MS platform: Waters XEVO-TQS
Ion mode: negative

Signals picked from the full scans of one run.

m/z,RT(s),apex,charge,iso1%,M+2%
128.673,719,6.9e5,-,-,-
161.061,719,6.8e5,-,-,-
210.606,719,6.0e5,-,-,-
117.035,719,3.2e5,-,-,-
178.617,719,2.3e5,-,-,-
150.753,721,8.0e5,-,-,-
180.546,721,7.4e5,-,-,-
180.879,721,5.7e5,-,-,-
134.925,721,3.8e5,-,-,-
134.725,721,2.9e5,-,-,-
165.051,723,1.3e6,-,-,-
132.730,723,9.5e5,-,-,-
190.921,723,5.7e5,-,-,-
128.474,723,4.0e5,-,-,-
210.739,723,3.7e5,-,-,-
160.662,725,9.4e5,-,-,-
264.739,725,6.4e5,-,-,-
139.580,725,5.3e5,-,-,-
112.779,725,3.9e5,-,-,-
422.153,725,3.9e5,-,-,-
164.452,725,3.2e5,-,-,-
251.904,725,2.3e5,-,-,-
154.876,727,2.3e6,-,-,-
128.873,727,1.1e6,-,-,-
78.663,727,7.6e5,-,-,-
134.659,727,5.6e5,-,-,-
128.407,727,5.3e5,-,-,-
164.253,727,4.3e5,-,-,-
160.595,729,1.3e6,-,-,-
162.457,729,1.3e6,-,-,-
96.619,729,8.5e5,-,-,-
183.871,729,8.1e5,-,-,-
129.072,729,4.8e5,-,-,-
133.063,729,4.3e5,-,-,-
212.867,731,1.0e6,-,-,-
78.530,731,4.9e5,-,-,-
208.810,733,1.0e6,-,-,-
174.893,733,1.0e6,-,-,-
137.053,733,6.2e5,-,-,-
134.725,733,5.7e5,-,-,-
178.750,733,2.7e5,-,-,-
179.083,735,3.3e5,-,-,-
175.159,737,8.9e5,-,-,-
134.792,737,8.6e5,-,-,-
128.540,737,7.0e5,-,-,-
96.486,737,5.2e5,-,-,-
98.747,737,4.7e5,-,-,-
134.991,737,4.6e5,-,-,-
421.953,737,3.5e5,-,-,-
160.861,739,1.3e6,-,-,-
113.045,739,8.4e5,-,-,-
208.743,739,5.3e5,-,-,-
181.211,739,4.3e5,-,-,-
154.942,739,3.3e5,-,-,-
178.883,739,3.0e5,-,-,-
96.752,739,2.2e5,-,-,-
129.006,741,7.7e5,-,-,-
78.729,741,7.2e5,-,-,-
212.468,741,5.6e5,-,-,-
180.613,741,5.4e5,-,-,-
208.677,741,5.1e5,-,-,-
181.078,741,4.2e5,-,-,-
178.817,741,3.3e5,-,-,-
248.778,741,3.2e5,-,-,-
191.187,741,2.8e5,-,-,-
162.790,743,1.1e6,-,-,-
180.945,743,6.8e5,-,-,-
422.086,743,6.3e5,-,-,-
136.853,743,5.5e5,-,-,-
96.419,743,5.2e5,-,-,-
79.062,743,4.9e5,-,-,-
161.127,743,3.4e5,-,-,-
448.621,743,3.2e5,-,-,-
191.120,745,1.0e6,-,-,-
163.056,745,8.5e5,-,-,-
132.664,745,7.5e5,-,-,-
78.796,745,5.5e5,-,-,-
155.009,745,2.1e5,-,-,-
78.596,747,2.0e6,-,-,-
97.084,747,5.2e5,-,-,-
174.760,747,5.1e5,-,-,-
248.978,747,4.9e5,-,-,-
161.061,747,4.5e5,-,-,-
178.684,747,2.0e5,-,-,-
160.462,749,9.8e5,-,-,-
160.994,749,8.3e5,-,-,-
146.563,749,6.2e5,-,-,-
128.939,749,6.0e5,-,-,-
174.960,749,5.7e5,-,-,-
180.679,749,5.5e5,-,-,-
180.413,749,4.9e5,-,-,-
160.396,751,8.8e5,-,-,-
172.632,751,5.9e5,-,-,-
421.820,753,1.0e6,-,-,-
175.026,753,8.9e5,-,-,-
162.324,753,8.3e5,-,-,-
136.787,753,6.1e5,-,-,-
190.987,753,5.0e5,-,-,-
191.054,755,8.4e5,-,-,-
422.219,755,8.3e5,-,-,-
